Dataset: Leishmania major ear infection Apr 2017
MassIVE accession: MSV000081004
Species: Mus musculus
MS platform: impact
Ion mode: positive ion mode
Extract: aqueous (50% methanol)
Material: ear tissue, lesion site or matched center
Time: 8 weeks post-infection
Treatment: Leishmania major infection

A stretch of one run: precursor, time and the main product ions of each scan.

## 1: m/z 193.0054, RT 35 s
msms <- data.frame(mz = c(78.992, 84.050, 84.967, 86.010, 86.104, 87.001, 87.999, 93.077, 98.985, 102.098, 102.949, 102.978, 103.063, 104.029, 105.066, 107.053, 113.003, 119.010, 120.072, 124.044, 130.010, 130.028, 133.112, 136.066, 137.018, 148.049, 152.959, 154.947, 156.983, 172.956, 174.982, 181.991, 183.021, 186.996, 187.042, 188.927),
  ab = c(120, 155, 930, 260, 1000, 175, 135, 175, 205, 130, 160, 165, 230, 110, 120, 160, 110, 320, 150, 145, 110, 140, 120, 235, 120, 175, 290, 115, 115, 150, 135, 160, 185, 140, 150, 185))

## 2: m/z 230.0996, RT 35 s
msms <- data.frame(mz = c(83.068, 84.053, 84.967, 85.034, 86.103, 94.058, 96.088, 99.010, 100.028, 100.084, 103.945, 110.043, 113.046, 114.033, 116.954, 118.096, 118.953, 127.017, 127.038, 128.040, 128.992, 142.090, 143.032, 143.963, 159.004, 162.975, 172.953, 174.997, 178.973, 186.112, 196.057, 199.939, 206.897, 214.995, 218.006, 219.028),
  ab = c(220, 157, 192, 123, 76, 92, 129, 73, 186, 79, 79, 92, 71, 118, 81, 71, 89, 71, 1000, 81, 136, 121, 108, 73, 76, 71, 79, 79, 89, 199, 100, 92, 76, 81, 87, 84))

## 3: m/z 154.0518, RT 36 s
msms <- data.frame(mz = c(81.017, 81.052, 82.046, 82.059, 82.994, 84.019, 84.053, 92.016, 92.057, 93.051, 95.060, 97.013, 104.003, 108.060, 109.045, 110.041, 110.079, 111.040, 115.011, 116.934, 118.006, 118.926, 119.025, 122.028, 125.009, 125.965, 128.047, 128.992, 133.033, 134.946, 136.021, 136.937, 139.023, 142.993, 145.004, 154.052),
  ab = c(334, 63, 244, 130, 63, 84, 87, 96, 78, 229, 96, 69, 374, 75, 102, 1000, 214, 75, 75, 69, 148, 175, 75, 78, 93, 63, 84, 184, 96, 253, 247, 160, 90, 133, 75, 247))

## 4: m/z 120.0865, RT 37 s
msms <- data.frame(mz = c(77.047, 91.062, 93.076, 95.056, 97.000, 102.056, 103.060, 104.064, 105.051, 120.087),
  ab = c(68, 139, 92, 133, 65, 43, 1000, 54, 205, 688))

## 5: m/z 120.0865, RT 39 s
msms <- data.frame(mz = c(77.046, 91.061, 93.077, 95.055, 97.002, 103.061, 104.064, 105.051, 115.013, 118.071, 120.087),
  ab = c(41, 223, 79, 147, 89, 1000, 33, 255, 38, 44, 723))

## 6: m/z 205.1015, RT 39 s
msms <- data.frame(mz = c(84.087, 84.967, 85.036, 91.062, 97.013, 102.976, 106.998, 115.061, 116.066, 117.063, 118.071, 118.110, 119.076, 120.961, 130.072, 132.087, 134.943, 135.000, 136.938, 140.058, 142.071, 143.078, 144.085, 145.067, 146.066, 147.067, 151.024, 157.010, 159.097, 160.081, 184.972, 186.972, 188.073, 189.075, 200.999, 205.100),
  ab = c(69, 134, 273, 141, 58, 78, 62, 182, 63, 115, 970, 56, 99, 49, 245, 432, 69, 49, 49, 49, 143, 226, 533, 51, 1000, 219, 53, 62, 139, 56, 56, 62, 556, 81, 76, 49))

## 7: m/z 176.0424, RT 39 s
msms <- data.frame(mz = c(84.051, 84.967, 85.019, 86.107, 88.972, 90.953, 97.015, 103.975, 105.076, 106.976, 106.996, 109.986, 112.025, 113.002, 116.990, 122.019, 126.001, 130.087, 131.008, 132.088, 134.948, 136.935, 138.968, 141.026, 148.046, 152.956, 153.019, 156.975, 158.000, 158.974, 160.080, 164.987, 165.014, 167.027, 170.017, 176.044),
  ab = c(249, 1000, 122, 127, 135, 114, 607, 140, 127, 131, 122, 210, 362, 144, 166, 118, 192, 118, 188, 424, 135, 175, 218, 188, 201, 161, 127, 284, 140, 127, 948, 179, 236, 135, 153, 297))

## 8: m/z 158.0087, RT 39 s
msms <- data.frame(mz = c(75.015, 76.938, 79.002, 83.058, 84.963, 85.097, 86.103, 89.947, 94.998, 96.000, 97.015, 97.090, 104.001, 105.052, 105.076, 106.998, 107.023, 115.059, 115.982, 116.088, 124.978, 125.008, 130.072, 132.089, 133.985, 134.174, 134.948, 138.957, 142.077, 142.988, 143.984, 146.999, 149.025, 151.994, 152.958, 153.964),
  ab = c(129, 103, 397, 74, 81, 119, 171, 126, 213, 100, 590, 84, 716, 119, 258, 232, 103, 197, 184, 119, 348, 390, 161, 232, 1000, 87, 81, 110, 110, 929, 84, 94, 87, 174, 77, 81))

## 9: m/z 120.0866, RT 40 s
msms <- data.frame(mz = c(77.048, 91.061, 93.076, 94.076, 95.056, 97.001, 103.060, 104.062, 105.051, 118.072, 120.087),
  ab = c(60, 160, 43, 51, 112, 96, 1000, 83, 162, 36, 763))

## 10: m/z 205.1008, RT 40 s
msms <- data.frame(mz = c(84.091, 84.967, 85.033, 91.058, 95.017, 100.029, 105.058, 105.077, 107.049, 115.058, 117.061, 118.071, 119.073, 128.993, 130.070, 132.086, 133.012, 133.087, 143.057, 143.078, 144.083, 145.085, 146.065, 146.996, 147.012, 147.070, 155.063, 159.098, 164.990, 170.061, 182.991, 188.073, 189.075, 201.002, 201.950, 205.101),
  ab = c(51, 208, 168, 48, 49, 53, 48, 51, 60, 187, 92, 1000, 105, 75, 175, 403, 83, 51, 139, 271, 479, 194, 827, 61, 77, 54, 54, 235, 54, 150, 83, 522, 102, 80, 51, 70))

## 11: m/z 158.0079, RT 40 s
msms <- data.frame(mz = c(74.941, 74.960, 77.972, 79.004, 84.050, 84.968, 86.981, 90.954, 93.029, 94.987, 95.992, 97.013, 101.025, 104.003, 106.997, 107.027, 110.081, 115.015, 116.983, 118.102, 118.927, 124.980, 125.010, 125.992, 130.070, 133.986, 134.985, 135.026, 136.936, 140.057, 142.990, 143.029, 144.985, 151.973, 152.960, 153.007),
  ab = c(71, 39, 46, 85, 75, 102, 47, 79, 45, 50, 47, 356, 77, 151, 105, 46, 40, 71, 134, 40, 43, 45, 251, 45, 119, 392, 67, 46, 40, 45, 1000, 50, 56, 40, 63, 46))

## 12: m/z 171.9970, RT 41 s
msms <- data.frame(mz = c(74.956, 81.001, 84.050, 84.966, 88.960, 89.000, 90.913, 96.999, 97.974, 98.992, 99.042, 102.977, 107.026, 113.025, 117.077, 120.987, 123.952, 128.024, 134.946, 136.977, 138.994, 142.992, 143.061, 146.962, 146.999, 149.017, 152.958, 154.068, 154.947, 160.980),
  ab = c(82, 92, 54, 1000, 71, 54, 65, 68, 65, 60, 87, 489, 68, 52, 52, 130, 57, 65, 87, 109, 71, 266, 65, 73, 65, 65, 486, 92, 76, 49))

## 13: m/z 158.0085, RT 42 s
msms <- data.frame(mz = c(74.938, 79.004, 83.111, 84.965, 87.010, 90.955, 97.012, 101.072, 104.002, 106.998, 108.951, 108.965, 111.969, 113.015, 115.060, 115.977, 116.983, 118.931, 119.035, 124.979, 125.008, 125.112, 132.085, 133.068, 133.986, 134.066, 134.948, 136.939, 142.990, 143.135, 143.988, 145.006, 151.996, 152.958),
  ab = c(45, 383, 38, 73, 51, 63, 306, 32, 113, 211, 42, 55, 33, 43, 161, 82, 52, 36, 33, 130, 168, 42, 52, 47, 528, 38, 83, 41, 1000, 45, 36, 33, 38, 188))

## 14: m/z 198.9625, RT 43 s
msms <- data.frame(mz = c(84.965, 89.002, 90.955, 97.014, 105.959, 116.931, 119.008, 120.987, 124.999, 125.955, 127.052, 128.049, 129.076, 130.961, 131.025, 133.017, 134.976, 135.949, 136.935, 137.013, 140.966, 143.007, 144.987, 146.964, 150.973, 156.981, 157.966, 158.977, 165.012, 170.965, 174.976, 176.985, 178.986, 190.961, 192.984, 194.995),
  ab = c(100, 77, 74, 251, 117, 84, 74, 70, 97, 74, 130, 130, 77, 137, 84, 161, 74, 84, 90, 84, 154, 77, 80, 90, 80, 291, 97, 161, 80, 151, 1000, 408, 97, 84, 120, 130))

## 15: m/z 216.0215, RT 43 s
msms <- data.frame(mz = c(79.029, 84.091, 84.967, 85.034, 86.104, 88.957, 98.063, 98.983, 100.997, 102.977, 107.056, 111.032, 114.033, 117.003, 120.976, 122.975, 123.064, 124.999, 125.988, 128.996, 147.001, 152.962, 154.945, 165.012, 170.948, 170.992, 174.989, 179.027, 184.980, 191.944, 193.003, 194.997, 200.909, 205.011, 209.030, 211.014),
  ab = c(79, 65, 1000, 185, 79, 59, 87, 70, 197, 312, 62, 188, 84, 118, 62, 183, 62, 118, 67, 73, 177, 132, 73, 208, 62, 84, 177, 87, 73, 93, 124, 118, 96, 126, 87, 84))

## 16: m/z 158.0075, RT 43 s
msms <- data.frame(mz = c(79.004, 84.966, 88.996, 90.954, 95.000, 97.010, 98.992, 101.020, 102.976, 104.003, 105.074, 106.970, 107.002, 108.966, 113.007, 115.059, 116.940, 116.971, 118.948, 124.980, 125.009, 128.034, 128.989, 132.085, 133.986, 134.071, 136.954, 140.967, 140.992, 142.990, 143.076, 143.989, 151.997, 152.956, 152.994),
  ab = c(215, 111, 56, 109, 57, 295, 40, 37, 66, 81, 39, 57, 99, 68, 55, 65, 32, 35, 41, 84, 136, 34, 51, 64, 541, 32, 44, 38, 34, 1000, 36, 126, 69, 48, 61))

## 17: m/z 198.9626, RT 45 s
msms <- data.frame(mz = c(74.937, 74.961, 76.935, 84.967, 88.001, 94.976, 97.005, 102.975, 104.004, 115.013, 117.956, 118.931, 125.003, 125.018, 125.969, 130.057, 136.996, 153.018, 156.961, 156.983, 158.971, 163.028, 163.823, 165.938, 168.983, 170.918, 171.983, 172.952, 174.980, 176.982, 182.951, 188.969, 190.971, 194.958, 194.997, 198.966),
  ab = c(92, 84, 67, 207, 98, 67, 78, 123, 78, 95, 84, 75, 67, 115, 84, 140, 87, 156, 67, 179, 140, 103, 89, 87, 87, 70, 87, 123, 1000, 520, 78, 89, 120, 117, 307, 165))

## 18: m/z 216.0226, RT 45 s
msms <- data.frame(mz = c(84.089, 84.967, 92.022, 95.068, 97.998, 100.996, 101.998, 102.977, 119.007, 119.998, 125.078, 127.079, 130.091, 140.989, 142.988, 146.072, 151.056, 151.958, 152.963, 154.944, 158.983, 159.002, 165.010, 170.945, 170.970, 174.969, 174.993, 177.009, 184.025, 187.000, 188.928, 188.981, 190.038, 193.007, 204.981, 211.143),
  ab = c(109, 1000, 101, 101, 98, 207, 101, 215, 125, 95, 103, 84, 82, 84, 98, 111, 87, 79, 114, 87, 125, 312, 84, 92, 79, 79, 139, 79, 101, 90, 133, 92, 82, 106, 84, 82))

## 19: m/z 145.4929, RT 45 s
msms <- data.frame(mz = c(84.965, 86.067, 91.064, 98.993, 99.052, 102.977, 104.004, 104.932, 105.000, 107.022, 115.976, 120.987, 122.033, 123.983, 124.980, 126.923, 126.995, 128.060, 129.060, 133.985, 134.946, 142.990, 143.990),
  ab = c(277, 61, 267, 98, 54, 88, 166, 54, 98, 122, 139, 54, 74, 54, 139, 57, 68, 84, 78, 406, 51, 1000, 128))

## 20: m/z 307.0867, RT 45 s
msms <- data.frame(mz = c(76.029, 82.074, 84.052, 85.045, 100.028, 105.081, 112.048, 123.017, 130.052, 131.057, 131.998, 136.936, 138.975, 142.037, 156.975, 177.052, 179.976, 186.995, 188.977, 192.948, 200.954, 203.938, 209.000, 215.057, 227.884, 231.929, 234.954, 245.896, 245.921, 259.928, 263.909, 264.905, 265.912, 266.904, 269.929, 281.915),
  ab = c(303, 74, 846, 94, 109, 70, 66, 70, 117, 205, 229, 158, 72, 90, 82, 70, 98, 102, 104, 70, 74, 102, 70, 78, 92, 82, 92, 84, 68, 66, 1000, 98, 168, 74, 84, 92))

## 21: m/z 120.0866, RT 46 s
msms <- data.frame(mz = c(77.046, 91.062, 93.076, 95.056, 97.001, 103.061, 104.065, 105.051, 120.087),
  ab = c(65, 207, 73, 98, 46, 1000, 60, 197, 643))

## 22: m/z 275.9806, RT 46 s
msms <- data.frame(mz = c(84.089, 85.017, 87.051, 93.050, 95.024, 102.976, 102.997, 110.077, 113.006, 114.095, 136.938, 140.010, 156.989, 158.933, 159.005, 169.995, 172.959, 179.027, 198.936, 203.941, 204.981, 211.001, 213.929, 216.944, 217.944, 234.956, 235.957, 236.954, 239.915, 252.964, 253.953, 257.967, 259.989, 266.955, 268.980, 272.937),
  ab = c(72, 51, 52, 46, 60, 54, 51, 51, 55, 51, 74, 48, 60, 59, 49, 77, 105, 55, 105, 71, 77, 66, 57, 97, 49, 1000, 131, 125, 48, 225, 48, 96, 52, 54, 80, 51))

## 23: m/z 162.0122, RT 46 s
msms <- data.frame(mz = c(78.990, 79.061, 81.043, 84.966, 88.956, 93.079, 94.998, 96.053, 97.005, 98.993, 99.005, 102.097, 102.973, 104.002, 110.981, 111.029, 114.970, 115.973, 116.950, 118.975, 120.980, 124.981, 128.992, 133.986, 134.935, 136.949, 140.973, 142.815, 142.988, 144.030, 148.009, 151.053, 152.957),
  ab = c(107, 116, 151, 67, 98, 164, 196, 102, 240, 98, 133, 138, 129, 582, 116, 93, 53, 156, 147, 102, 53, 329, 284, 773, 98, 142, 124, 80, 1000, 49, 71, 89, 191))

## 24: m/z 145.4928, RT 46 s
msms <- data.frame(mz = c(78.993, 84.089, 84.968, 85.078, 86.971, 88.961, 92.019, 97.003, 97.972, 100.108, 104.004, 105.002, 116.940, 117.066, 118.041, 118.071, 118.973, 121.939, 124.896, 124.928, 125.119, 128.057, 128.958, 133.984, 134.950, 142.991, 143.989),
  ab = c(88, 155, 430, 116, 139, 120, 127, 131, 96, 100, 104, 108, 68, 127, 80, 175, 135, 127, 72, 76, 44, 100, 88, 725, 183, 1000, 402))

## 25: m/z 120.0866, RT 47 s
msms <- data.frame(mz = c(78.992, 91.061, 93.076, 95.056, 97.003, 103.061, 104.002, 104.064, 105.051, 115.014, 120.087),
  ab = c(46, 242, 67, 136, 49, 1000, 46, 94, 251, 34, 640))

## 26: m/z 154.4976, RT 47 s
msms <- data.frame(mz = c(79.001, 79.027, 81.034, 81.054, 82.063, 83.071, 92.020, 92.057, 94.996, 95.024, 96.997, 104.002, 105.007, 109.046, 110.976, 113.005, 113.042, 114.006, 115.022, 115.975, 116.934, 118.926, 124.024, 124.978, 127.069, 129.982, 133.987, 134.176, 134.951, 135.950, 137.041, 139.004, 140.007, 142.988, 147.006, 152.961),
  ab = c(64, 97, 77, 90, 191, 90, 164, 80, 110, 144, 114, 1000, 70, 80, 80, 94, 84, 67, 97, 100, 90, 94, 87, 104, 144, 67, 224, 107, 191, 80, 368, 97, 117, 712, 107, 214))

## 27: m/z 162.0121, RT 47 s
msms <- data.frame(mz = c(84.056, 85.037, 88.960, 90.947, 93.021, 94.999, 98.982, 100.015, 103.031, 103.058, 105.052, 108.992, 110.040, 110.961, 113.007, 114.966, 116.937, 116.975, 121.945, 122.065, 123.008, 123.025, 124.982, 131.057, 132.087, 133.985, 134.947, 134.970, 137.908, 142.989, 144.114, 152.957),
  ab = c(99, 99, 103, 141, 92, 397, 76, 103, 179, 53, 99, 76, 61, 57, 149, 73, 95, 88, 61, 107, 122, 107, 176, 92, 107, 431, 92, 84, 69, 1000, 134, 359))

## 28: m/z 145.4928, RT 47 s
msms <- data.frame(mz = c(84.053, 84.091, 84.968, 85.033, 86.102, 95.015, 96.991, 100.124, 102.977, 106.970, 113.066, 118.081, 124.977, 129.074, 130.093, 132.021, 133.985, 134.949, 142.029, 142.990, 143.187),
  ab = c(129, 208, 277, 92, 175, 86, 63, 129, 89, 221, 56, 112, 112, 89, 112, 109, 396, 89, 96, 1000, 40))

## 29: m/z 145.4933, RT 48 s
msms <- data.frame(mz = c(79.002, 84.051, 84.966, 85.969, 86.965, 86.999, 96.999, 98.980, 99.054, 101.025, 102.062, 102.980, 103.059, 104.002, 114.004, 114.976, 119.077, 120.013, 124.981, 133.983, 134.952, 142.989, 143.993),
  ab = c(53, 109, 222, 119, 82, 49, 39, 43, 41, 76, 57, 49, 60, 179, 78, 43, 39, 31, 125, 479, 31, 1000, 123))

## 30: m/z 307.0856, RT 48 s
msms <- data.frame(mz = c(76.029, 80.057, 84.052, 85.047, 95.037, 98.987, 100.030, 110.081, 112.058, 116.022, 127.044, 129.112, 152.960, 160.018, 170.077, 179.052, 212.913, 213.130, 227.885, 231.015, 231.045, 232.923, 237.888, 243.049, 245.902, 248.946, 249.926, 252.966, 263.908, 264.916, 265.919, 266.953, 276.945, 281.927, 283.919, 286.921),
  ab = c(164, 277, 690, 160, 115, 80, 75, 115, 75, 174, 80, 115, 101, 92, 87, 108, 103, 82, 153, 103, 94, 77, 87, 101, 110, 157, 77, 99, 1000, 282, 207, 129, 89, 183, 85, 103))

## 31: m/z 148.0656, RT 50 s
msms <- data.frame(mz = c(79.004, 84.053, 84.086, 84.967, 85.034, 85.968, 87.027, 88.960, 91.061, 93.027, 95.061, 97.012, 98.006, 102.976, 103.060, 104.007, 104.972, 105.011, 105.046, 110.984, 120.086, 124.970, 129.056, 130.000, 130.070, 131.007, 131.053, 134.948, 134.990, 135.982, 138.998, 142.989, 143.021, 143.932, 143.981, 144.986),
  ab = c(135, 297, 249, 1000, 43, 43, 70, 43, 49, 70, 82, 63, 51, 161, 145, 106, 47, 49, 61, 45, 53, 41, 65, 51, 88, 43, 45, 51, 84, 117, 88, 78, 51, 41, 65, 94))

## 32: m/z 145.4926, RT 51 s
msms <- data.frame(mz = c(74.962, 78.999, 84.050, 84.087, 84.966, 85.993, 86.106, 94.999, 97.911, 98.990, 100.119, 116.937, 116.973, 124.864, 124.981, 128.057, 129.143, 133.985, 134.134, 134.161, 134.948, 142.990, 143.986),
  ab = c(36, 33, 55, 72, 189, 48, 36, 56, 36, 83, 31, 51, 73, 31, 69, 41, 32, 352, 31, 68, 56, 1000, 39))

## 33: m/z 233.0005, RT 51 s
msms <- data.frame(mz = c(84.050, 84.089, 84.968, 85.035, 85.093, 116.074, 118.924, 118.950, 124.996, 128.997, 134.061, 136.003, 136.081, 137.044, 140.991, 142.963, 142.992, 154.969, 161.018, 168.985, 170.916, 172.048, 172.965, 174.977, 177.030, 179.978, 186.939, 191.025, 192.959, 198.989, 203.968, 204.947, 205.002, 209.965, 228.969, 230.933),
  ab = c(199, 171, 692, 1000, 260, 164, 274, 329, 212, 226, 192, 192, 205, 164, 185, 178, 274, 178, 267, 294, 199, 247, 247, 199, 281, 199, 274, 171, 336, 192, 178, 260, 274, 178, 185, 192))

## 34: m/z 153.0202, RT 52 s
msms <- data.frame(mz = c(84.030, 94.999, 95.988, 96.001, 97.001, 97.012, 100.019, 101.034, 104.002, 106.987, 109.056, 110.019, 110.042, 111.058, 113.007, 113.966, 116.937, 124.044, 125.968, 128.989, 134.948, 134.998, 135.013, 135.034, 136.036, 137.042, 142.002, 142.948, 143.005, 146.999),
  ab = c(127, 145, 95, 127, 127, 213, 118, 145, 1000, 95, 59, 294, 430, 136, 109, 72, 276, 91, 113, 104, 792, 95, 81, 167, 91, 330, 154, 100, 149, 122))

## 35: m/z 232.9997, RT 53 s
msms <- data.frame(mz = c(74.959, 84.051, 84.088, 84.966, 85.036, 86.105, 90.955, 100.973, 118.950, 134.979, 135.012, 136.959, 147.007, 148.957, 155.019, 161.017, 162.971, 167.928, 168.931, 169.935, 170.968, 172.951, 174.990, 176.947, 177.007, 179.979, 185.932, 186.941, 188.928, 188.981, 190.962, 198.938, 201.927, 203.947, 204.952, 216.943),
  ab = c(111, 204, 259, 679, 1000, 204, 375, 146, 152, 156, 138, 128, 123, 107, 109, 160, 204, 158, 303, 189, 146, 115, 243, 163, 189, 123, 132, 352, 134, 191, 218, 187, 298, 358, 428, 253))

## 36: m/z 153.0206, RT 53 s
msms <- data.frame(mz = c(78.994, 82.047, 94.998, 95.128, 95.995, 96.992, 97.013, 100.951, 101.996, 104.002, 106.999, 107.051, 110.041, 110.981, 112.014, 116.942, 117.938, 119.022, 119.037, 126.061, 128.993, 129.027, 130.010, 131.983, 134.946, 135.054, 136.936, 137.047, 143.005, 147.002),
  ab = c(227, 348, 492, 288, 250, 174, 773, 182, 152, 492, 205, 189, 621, 174, 235, 280, 189, 242, 152, 227, 250, 205, 167, 220, 1000, 152, 220, 280, 98, 174))

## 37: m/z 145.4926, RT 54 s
msms <- data.frame(mz = c(84.092, 84.969, 85.034, 85.967, 86.103, 86.965, 91.060, 97.002, 98.962, 102.976, 104.970, 109.034, 110.017, 114.986, 115.973, 117.009, 117.049, 117.060, 118.073, 118.964, 121.020, 124.017, 124.939, 124.981, 128.027, 133.985, 134.985, 142.991, 143.988),
  ab = c(73, 510, 59, 130, 47, 55, 53, 165, 55, 112, 49, 47, 81, 53, 47, 51, 39, 55, 136, 41, 53, 55, 65, 211, 79, 1000, 69, 947, 61))

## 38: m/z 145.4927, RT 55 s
msms <- data.frame(mz = c(78.991, 81.962, 82.056, 84.023, 84.087, 84.964, 86.103, 87.048, 97.004, 99.050, 102.976, 104.002, 106.970, 111.062, 113.009, 115.975, 116.937, 117.060, 128.029, 133.984, 134.946, 134.986, 136.958, 142.989),
  ab = c(49, 81, 61, 81, 87, 247, 105, 78, 134, 47, 73, 439, 93, 70, 76, 206, 96, 76, 49, 291, 108, 76, 174, 1000))

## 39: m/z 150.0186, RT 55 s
msms <- data.frame(mz = c(74.938, 78.994, 79.061, 84.049, 84.967, 89.949, 91.060, 93.028, 94.997, 95.028, 95.065, 97.000, 97.016, 98.975, 99.016, 101.031, 102.977, 103.007, 103.061, 105.009, 105.046, 107.026, 108.000, 112.998, 120.988, 122.020, 123.019, 127.002, 128.032, 139.000, 139.024, 146.038, 150.018),
  ab = c(60, 53, 55, 81, 1000, 43, 83, 71, 81, 93, 86, 48, 181, 118, 55, 136, 154, 78, 217, 73, 116, 78, 98, 60, 199, 50, 63, 103, 179, 63, 55, 106, 144))

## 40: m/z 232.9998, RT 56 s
msms <- data.frame(mz = c(81.039, 84.962, 85.035, 100.975, 102.954, 102.976, 107.007, 108.968, 115.991, 118.938, 133.984, 144.091, 147.030, 148.946, 154.957, 158.009, 168.988, 169.929, 176.941, 177.012, 181.059, 183.918, 186.937, 187.937, 193.935, 194.942, 198.927, 201.933, 203.941, 204.041, 204.963, 205.006, 208.945, 213.924, 216.939, 219.939),
  ab = c(296, 326, 1000, 316, 347, 571, 377, 367, 296, 582, 510, 286, 306, 296, 347, 316, 357, 337, 286, 500, 286, 469, 827, 316, 357, 326, 418, 490, 479, 367, 490, 541, 418, 439, 408, 337))
